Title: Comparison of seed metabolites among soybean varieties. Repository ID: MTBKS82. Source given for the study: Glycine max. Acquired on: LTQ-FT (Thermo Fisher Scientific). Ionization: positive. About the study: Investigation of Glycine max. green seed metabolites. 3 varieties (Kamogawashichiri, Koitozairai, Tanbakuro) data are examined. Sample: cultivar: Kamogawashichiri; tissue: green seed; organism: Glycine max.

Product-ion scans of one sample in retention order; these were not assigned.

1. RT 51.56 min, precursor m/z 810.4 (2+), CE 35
MZ	RA
736.4	100
680.1	93
737.2	72
1164.6	29
722.7	26
788.1	25
681.0	22
665.9	19
1165.6	18
1221.7	17
666.6	13
1065.5	12
793.4	11
1222.6	10

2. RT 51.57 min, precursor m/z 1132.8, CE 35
MZ	RA
1101.5	100
1043.4	5
1102.6	4

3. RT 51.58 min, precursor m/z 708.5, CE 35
MZ	RA
595.5	100
596.5	36
597.6	11

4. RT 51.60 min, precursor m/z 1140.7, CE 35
MZ	RA
1081.6	100
1082.7	56
1121.6	37
1122.7	21
1083.6	20
1123.8	7
1084.7	6

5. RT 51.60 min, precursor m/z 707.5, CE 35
MZ	RA
595.5	100
596.6	19

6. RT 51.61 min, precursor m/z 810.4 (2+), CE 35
MZ	RA
736.6	100
679.9	35
680.6	28
1164.6	20
722.7	20
788.1	19
737.5	19
793.5	12
665.9	11
1065.4	10
1165.6	10
1221.6	8
666.6	7
1066.6	6

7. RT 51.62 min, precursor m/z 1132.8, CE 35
MZ	RA
1101.4	100
1102.5	6
1043.4	4
665.4	4

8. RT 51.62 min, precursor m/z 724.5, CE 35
MZ	RA
595.5	100
707.3	22

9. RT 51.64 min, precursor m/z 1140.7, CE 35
MZ	RA
1081.7	100
1082.7	60
1121.7	39
1122.7	27
1083.7	25
1123.6	11
1084.7	5
1010.7	4

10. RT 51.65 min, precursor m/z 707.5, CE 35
MZ	RA
595.4	100
596.5	22

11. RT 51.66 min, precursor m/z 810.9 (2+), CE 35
MZ	RA
737.1	100
736.3	95
679.9	65
680.6	54
1164.6	26
722.5	21
1221.7	17
1165.7	16
666.0	16
788.5	13
787.9	12
738.0	11
666.9	10
727.8	10

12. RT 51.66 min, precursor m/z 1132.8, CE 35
MZ	RA
1101.4	100
1043.5	8
1102.5	6

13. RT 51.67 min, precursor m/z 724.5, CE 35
MZ	RA
595.5	100
707.4	35
596.5	7

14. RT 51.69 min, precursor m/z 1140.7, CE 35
MZ	RA
1081.7	100
1082.7	52
1121.7	36
1122.6	21
1083.7	20
1123.6	11
1084.7	4

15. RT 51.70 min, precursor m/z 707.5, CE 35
MZ	RA
595.5	100
596.5	24

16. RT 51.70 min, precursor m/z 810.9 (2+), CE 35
MZ	RA
680.0	100
737.1	92
736.4	81
1164.6	33
666.1	29
681.0	19
1165.7	16
722.6	15
788.5	14
1065.5	12
1221.6	11
727.7	11
787.8	9
1222.7	8

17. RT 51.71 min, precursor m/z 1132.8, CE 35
MZ	RA
1101.5	100
1102.5	5

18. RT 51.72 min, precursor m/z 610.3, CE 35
MZ	RA
448.3	100
397.3	95
449.3	28
577.4	25
398.4	22
195.2	12
436.3	12
368.3	12
365.3	11
396.5	10
236.2	8
578.2	8
395.3	6
366.3	5

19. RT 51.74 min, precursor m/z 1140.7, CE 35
MZ	RA
1081.6	100
1082.6	58
1121.7	32
1122.6	21
1083.6	21
1123.7	8
1084.6	6
1081.0	4

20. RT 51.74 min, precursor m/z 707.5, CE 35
MZ	RA
595.5	100
596.5	21
317.4	5

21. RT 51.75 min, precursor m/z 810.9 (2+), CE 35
MZ	RA
736.3	100
737.1	97
679.8	59
680.5	58
1164.7	34
722.6	22
1165.5	22
788.1	22
666.7	18
665.8	17
1221.5	16
1065.5	16
793.1	13
1222.6	13

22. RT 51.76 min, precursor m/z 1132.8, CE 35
MZ	RA
1101.5	100

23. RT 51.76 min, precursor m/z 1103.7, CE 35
MZ	RA
665.4	100
1043.4	38
666.4	35
1083.6	22
1044.5	18
647.3	15
1084.6	15
892.4	12
486.4	12
485.3	12
667.4	9
607.3	9
859.5	8
648.3	8

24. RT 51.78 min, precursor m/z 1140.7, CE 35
MZ	RA
1081.6	100
1082.7	60
1121.6	42
1122.6	26
1083.6	23
1123.7	11
1084.6	7
1010.5	6

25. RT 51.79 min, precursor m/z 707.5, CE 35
MZ	RA
595.4	100
596.6	24
317.4	4

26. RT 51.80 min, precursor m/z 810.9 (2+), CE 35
MZ	RA
736.6	100
680.1	67
737.6	28
788.2	24
1164.6	16
722.7	14
666.1	14
1165.5	14
793.2	12
681.1	11
1065.5	9
994.5	7
1221.6	7
723.7	6

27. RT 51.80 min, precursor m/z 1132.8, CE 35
MZ	RA
1101.4	100
665.3	5
1043.6	4

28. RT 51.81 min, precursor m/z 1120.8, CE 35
MZ	RA
1102.5	100
666.4	63
1044.5	60
1101.9	44
665.3	39
1084.5	33
1093.9	17
1085.7	10
486.3	9
835.4	8
860.5	8
893.8	8
1094.8	7
1103.8	7

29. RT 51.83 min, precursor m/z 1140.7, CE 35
MZ	RA
1081.6	100
1082.6	54
1121.7	35
1122.7	23
1083.7	18
1123.8	8
1084.7	7

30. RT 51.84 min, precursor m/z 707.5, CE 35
MZ	RA
595.5	100
596.6	25
317.4	4

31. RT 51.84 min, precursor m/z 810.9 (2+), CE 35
MZ	RA
736.6	100
680.1	65
1164.6	22
788.2	19
666.1	18
737.5	14
1165.6	14
681.1	13
722.6	12
1065.6	11
1221.6	9
789.0	7
1222.7	6
1066.6	6

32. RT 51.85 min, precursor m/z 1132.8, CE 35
MZ	RA
1101.4	100

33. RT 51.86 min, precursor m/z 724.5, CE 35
MZ	RA
595.4	100
707.3	24
596.5	5

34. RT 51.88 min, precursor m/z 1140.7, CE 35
MZ	RA
1081.6	100
1082.7	64
1121.7	39
1122.7	21
1083.7	21
1123.7	9
1084.6	9
1010.7	6

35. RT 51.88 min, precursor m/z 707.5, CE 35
MZ	RA
595.5	100
596.6	27
317.4	5

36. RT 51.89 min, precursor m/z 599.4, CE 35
MZ	RA
221.2	100
581.5	46
299.3	36
387.3	30
507.5	30
391.2	28
582.5	28
365.4	26
413.4	26
431.3	23
181.2	22
209.2	21
543.5	20
223.2	19

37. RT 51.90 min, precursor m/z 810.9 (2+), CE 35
MZ	RA
737.1	100
680.1	91
736.3	61
1164.6	26
788.2	25
681.1	24
666.1	23
723.1	17
1165.6	15
722.4	13
1065.6	12
1221.6	11
789.0	11
793.1	11

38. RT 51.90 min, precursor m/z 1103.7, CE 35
MZ	RA
665.3	100
666.4	35
1043.4	28
1044.5	24
1083.6	24
647.4	19
607.4	16
1084.6	15
892.4	14
485.3	14
486.3	11
504.4	7
667.3	6
1045.4	6

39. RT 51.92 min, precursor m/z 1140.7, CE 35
MZ	RA
1081.6	100
1082.6	52
1121.7	32
1083.7	21
1122.7	21
1123.7	9
1010.6	5
1084.7	4

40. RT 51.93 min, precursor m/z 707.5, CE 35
MZ	RA
595.4	100
596.6	23
577.5	4

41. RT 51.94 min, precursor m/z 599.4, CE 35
MZ	RA
221.2	100
581.5	43
431.4	37
387.3	34
299.3	31
419.3	26
391.3	25
507.4	22
223.2	20
582.5	19
365.3	19
543.5	17
207.3	17
413.3	16

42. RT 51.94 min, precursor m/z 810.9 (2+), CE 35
MZ	RA
736.7	100
680.5	34
679.8	28
1164.7	18
737.6	17
788.2	17
666.2	15
722.6	14
1165.6	11
1221.6	10
1065.4	7
793.2	7
1066.5	6
1166.8	6

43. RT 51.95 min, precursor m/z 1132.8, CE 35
MZ	RA
1101.4	100
1102.4	8

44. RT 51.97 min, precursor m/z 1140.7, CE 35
MZ	RA
1081.7	100
1082.7	50
1121.7	36
1122.7	19
1083.6	17
1123.6	7
1084.8	7
1010.6	4

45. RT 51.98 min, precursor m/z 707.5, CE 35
MZ	RA
595.6	100
596.6	21
317.3	4

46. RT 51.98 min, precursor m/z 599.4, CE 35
MZ	RA
221.2	100
507.4	59
581.4	53
431.4	45
582.5	34
387.3	30
419.3	28
299.3	27
391.4	19
203.3	18
223.1	18
247.2	17
263.3	15
275.3	15

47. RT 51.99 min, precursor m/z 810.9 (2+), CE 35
MZ	RA
737.1	100
736.3	92
680.0	61
680.6	51
1164.7	33
788.2	25
722.7	24
666.1	20
1165.6	19
723.7	13
1222.6	12
727.5	12
1221.6	11
793.2	9

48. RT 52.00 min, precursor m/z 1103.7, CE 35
MZ	RA
665.3	100
666.3	47
1043.5	41
1044.4	25
647.4	23
1083.6	23
1084.6	18
485.4	15
486.3	12
892.4	12
607.4	11
893.4	9
339.3	8
648.4	8

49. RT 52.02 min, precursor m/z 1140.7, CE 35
MZ	RA
1081.6	100
1082.7	47
1121.6	32
1122.6	24
1083.7	22
1123.7	9
1084.7	7
1010.6	5

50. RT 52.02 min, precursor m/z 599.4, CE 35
MZ	RA
221.2	100
581.5	62
507.4	31
299.3	31
431.4	29
391.4	27
387.4	27
365.3	25
223.3	23
207.1	21
311.4	20
233.2	20
419.3	19
287.3	19

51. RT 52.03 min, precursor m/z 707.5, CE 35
MZ	RA
595.5	100
596.6	21
317.4	5

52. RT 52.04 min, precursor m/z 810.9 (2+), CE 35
MZ	RA
737.1	100
736.3	93
680.7	74
679.8	53
722.6	35
1164.6	34
666.2	29
1165.6	20
1065.5	18
787.8	14
1221.7	13
727.8	12
788.7	11
793.9	10

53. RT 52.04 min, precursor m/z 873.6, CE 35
MZ	RA
593.3	100
533.4	53
594.4	35
534.4	22
592.3	18
595.4	8

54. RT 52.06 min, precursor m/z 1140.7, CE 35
MZ	RA
1081.6	100
1082.7	52
1121.6	40
1122.6	26
1083.7	24
1123.6	10
1053.7	4
1084.7	4
1124.6	4

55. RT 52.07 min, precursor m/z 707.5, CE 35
MZ	RA
595.5	100
596.5	22

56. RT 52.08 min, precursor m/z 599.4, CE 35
MZ	RA
221.2	100
507.3	85
299.3	66
581.5	58
431.4	49
391.3	45
582.4	38
387.2	36
413.4	26
249.4	26
377.4	23
181.2	22
233.2	22
273.1	19

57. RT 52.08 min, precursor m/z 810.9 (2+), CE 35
MZ	RA
680.1	100
736.4	94
737.1	73
1164.6	27
722.7	26
1165.6	23
665.9	17
666.6	16
788.2	14
1065.5	13
681.1	11
1222.6	10
1221.5	10
727.6	7

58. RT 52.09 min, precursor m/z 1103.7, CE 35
MZ	RA
665.3	100
666.4	32
1043.5	24
1083.6	24
1044.5	16
892.5	15
647.3	14
1084.6	14
607.4	10
486.4	9
648.4	9
485.4	8
667.3	7
632.3	6

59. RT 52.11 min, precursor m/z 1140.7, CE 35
MZ	RA
1081.6	100
1082.7	56
1121.7	40
1083.7	31
1122.7	24
1123.7	14
1084.7	9
1053.6	5

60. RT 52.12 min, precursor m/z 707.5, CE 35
MZ	RA
595.5	100
596.6	19

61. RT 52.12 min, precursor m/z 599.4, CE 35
MZ	RA
221.1	100
507.2	70
581.5	55
391.3	53
419.4	30
431.5	28
375.4	28
299.4	27
520.3	26
543.5	23
222.3	23
247.4	23
508.3	22
413.5	22

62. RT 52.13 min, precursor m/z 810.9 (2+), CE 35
MZ	RA
736.6	100
680.1	72
737.6	29
1164.6	28
722.7	28
666.1	20
788.2	19
1221.6	15
1165.7	15
681.1	12
1065.5	12
1222.6	10
667.2	7
793.2	7

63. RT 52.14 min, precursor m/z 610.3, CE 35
MZ	RA
448.3	100
397.3	95
398.3	26
577.3	25
449.3	22
436.2	15
195.1	15
365.2	15
368.2	12
236.2	11
578.3	9
396.4	8
395.2	5
366.2	4

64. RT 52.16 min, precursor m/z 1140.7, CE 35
MZ	RA
1081.6	100
1082.7	56
1121.6	40
1083.7	21
1122.7	20
1123.7	10
1010.6	5
1084.7	5

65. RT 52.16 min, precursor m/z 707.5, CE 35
MZ	RA
595.5	100
596.5	23

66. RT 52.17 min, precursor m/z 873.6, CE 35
MZ	RA
593.4	100
533.3	60
594.4	39
534.4	25
592.4	21
595.4	8
535.4	5

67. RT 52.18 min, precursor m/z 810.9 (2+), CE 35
MZ	RA
736.7	100
680.6	38
679.8	38
788.3	22
666.2	20
1164.6	20
722.7	18
737.6	18
793.6	11
1065.5	10
1221.6	10
1165.5	8
1222.7	7
1066.6	5

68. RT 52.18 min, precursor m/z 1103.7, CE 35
MZ	RA
665.3	100
666.3	41
1043.4	36
1083.6	25
647.3	23
1044.5	19
892.4	18
1084.7	18
486.2	13
485.3	11
667.3	11
632.3	9
607.4	7
1045.5	7

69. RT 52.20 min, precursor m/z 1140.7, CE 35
MZ	RA
1081.6	100
1082.7	51
1121.7	41
1083.6	22
1122.8	20
1123.7	10
1084.7	6
1010.6	5

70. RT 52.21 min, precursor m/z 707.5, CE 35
MZ	RA
595.5	100
596.7	20

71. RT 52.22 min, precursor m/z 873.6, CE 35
MZ	RA
593.4	100
533.3	55
594.4	36
592.6	21
534.4	20
595.4	9
535.4	4

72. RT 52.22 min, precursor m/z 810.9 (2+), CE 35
MZ	RA
736.7	100
680.1	51
1164.6	16
788.1	15
722.6	15
737.5	13
1165.5	11
666.6	11
681.0	7
1222.7	6
1221.6	6
665.9	6
723.5	5
1065.5	5

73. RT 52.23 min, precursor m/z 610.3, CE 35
MZ	RA
448.3	100
397.3	99
449.2	29
398.3	29
577.3	26
195.1	19
436.2	17
368.4	10
365.3	9
236.2	9
578.3	9
396.3	7
592.4	4
450.3	4

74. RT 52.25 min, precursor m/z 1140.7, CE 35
MZ	RA
1081.7	100
1082.7	63
1121.7	41
1083.7	22
1122.6	19
1123.6	9
1084.6	8
1010.5	5

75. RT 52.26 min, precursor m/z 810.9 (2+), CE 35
MZ	RA
736.7	100
680.1	52
666.1	20
788.2	16
737.6	14
722.6	14
1164.5	14
681.0	13
1222.6	8
1221.6	8
1165.6	8
793.1	7
1065.5	7
1066.6	5

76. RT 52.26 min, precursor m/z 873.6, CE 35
MZ	RA
593.4	100
533.3	52
594.4	39
534.4	20
592.4	17
595.4	8
535.4	5

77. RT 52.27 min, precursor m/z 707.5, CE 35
MZ	RA
595.5	100
596.6	23

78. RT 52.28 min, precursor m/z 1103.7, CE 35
MZ	RA
665.4	100
666.4	40
1043.4	30
1044.5	21
647.4	21
1083.7	17
486.3	16
1084.5	14
892.4	12
607.4	10
667.4	10
485.4	9
632.5	8
648.3	8

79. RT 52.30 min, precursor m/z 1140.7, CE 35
MZ	RA
1081.7	100
1082.7	59
1121.7	41
1083.7	28
1122.8	25
1123.7	9
1084.7	6
1010.7	6
1111.8	5
1053.6	5

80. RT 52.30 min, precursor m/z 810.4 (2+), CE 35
MZ	RA
736.6	100
679.8	45
680.5	32
737.6	18
722.6	17
666.1	17
1164.6	15
1165.7	12
788.6	11
787.9	10
1221.8	9
727.9	9
1222.6	8
1065.5	7

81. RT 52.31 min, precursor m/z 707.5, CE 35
MZ	RA
595.5	100
596.6	22
317.4	5

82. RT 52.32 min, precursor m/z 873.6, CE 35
MZ	RA
593.3	100
533.4	55
594.3	37
592.5	23
534.4	21
595.4	9
535.5	4

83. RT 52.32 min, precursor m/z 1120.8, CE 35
MZ	RA
1102.4	100
666.4	49
665.4	36
1101.4	20
1044.6	17
1084.6	16
570.5	12
1093.7	11
893.4	8
1043.6	8
892.5	6
648.4	6
879.5	6
860.2	5

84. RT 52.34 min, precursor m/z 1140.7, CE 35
MZ	RA
1081.6	100
1082.6	58
1121.7	35
1122.6	22
1083.6	19
1123.6	10
1084.7	6

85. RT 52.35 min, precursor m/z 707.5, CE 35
MZ	RA
595.5	100
596.6	21

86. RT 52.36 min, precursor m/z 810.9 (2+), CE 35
MZ	RA
736.3	100
737.1	99
680.0	98
1164.6	44
722.8	27
681.0	26
1165.6	24
666.0	23
1065.5	22
788.1	22
1221.7	17
738.1	13
793.6	11
1066.6	10

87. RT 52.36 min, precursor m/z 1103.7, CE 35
MZ	RA
665.4	100
666.4	38
1043.5	34
647.3	23
1083.6	21
1044.5	20
1084.7	18
892.3	12
486.4	12
485.4	12
648.4	11
1045.5	9
607.2	9
1085.8	9

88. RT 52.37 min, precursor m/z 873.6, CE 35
MZ	RA
593.4	100
533.4	56
594.4	37
534.4	24
592.6	22
595.4	8
535.4	5

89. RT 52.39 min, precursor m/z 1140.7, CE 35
MZ	RA
1081.6	100
1082.6	55
1121.7	39
1083.6	23
1122.7	21
1123.7	7
1010.6	6
1084.7	6

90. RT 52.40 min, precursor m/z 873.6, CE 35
MZ	RA
593.4	100
533.3	61
594.4	43
592.5	28
534.4	23
595.4	10
535.5	5

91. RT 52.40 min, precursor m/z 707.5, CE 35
MZ	RA
595.5	100
596.7	16
